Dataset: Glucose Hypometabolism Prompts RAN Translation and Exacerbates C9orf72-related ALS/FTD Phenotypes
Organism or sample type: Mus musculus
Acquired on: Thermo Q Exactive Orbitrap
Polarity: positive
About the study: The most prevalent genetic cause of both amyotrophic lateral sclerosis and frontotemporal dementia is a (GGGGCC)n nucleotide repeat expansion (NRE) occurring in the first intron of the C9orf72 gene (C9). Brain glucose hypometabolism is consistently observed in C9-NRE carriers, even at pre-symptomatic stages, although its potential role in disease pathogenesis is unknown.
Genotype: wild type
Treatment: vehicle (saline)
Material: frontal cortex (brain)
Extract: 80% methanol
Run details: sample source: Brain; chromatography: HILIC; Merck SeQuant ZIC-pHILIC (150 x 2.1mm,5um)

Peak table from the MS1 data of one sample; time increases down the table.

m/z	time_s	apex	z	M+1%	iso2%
221.135	442	1.6e5	-	-	-
316.222	442	5.6e4	-	-	-
246.157	442	3.6e4	-	-	-
186.148	442	2.6e4	-	-	-
201.038	443	4.5e5	-	-	-
322.185	443	5.4e4	-	-	-
161.116	443	2.8e4	-	-	-
203.036	443	2.8e4	-	-	-
138.102	443	2.5e4	-	-	-
115.050	443	2.4e4	-	-	-
261.017	443	2.3e4	-	-	-
258.107	445	1.6e5	-	-	-
365.126	445	1.5e5	1	19	-
141.059	445	3.0e4	-	-	-
246.144	445	2.7e4	-	-	-
192.101	445	2.4e4	-	-	-
128.953	446	1.3e5	-	-	-
126.066	446	1.1e5	-	-	-
137.107	446	5.5e4	-	-	-
174.098	446	5.3e4	-	-	-
146.018	446	4.1e4	-	-	-
281.109	446	2.8e4	-	-	-
315.091	447	1.3e5	-	-	-
204.086	447	1.0e5	-	-	-
194.102	447	8.1e4	-	-	-
428.148	447	5.5e4	-	-	-
162.008	447	4.1e4	-	-	-
130.061	447	3.8e4	-	-	-
144.927	447	3.7e4	-	-	-
176.091	447	3.7e4	-	-	-
142.063	447	2.8e4	-	-	-
376.156	449	2.0e5	1	13	-
398.138	449	8.9e4	-	-	-
222.096	449	6.9e4	-	-	-
136.086	449	4.8e4	-	-	-
215.074	449	3.8e4	-	-	-
206.027	449	2.5e4	-	-	-
89.071	449	2.5e4	-	-	-
262.980	449	2.3e4	-	-	-
367.142	450	3.8e5	1	19	-
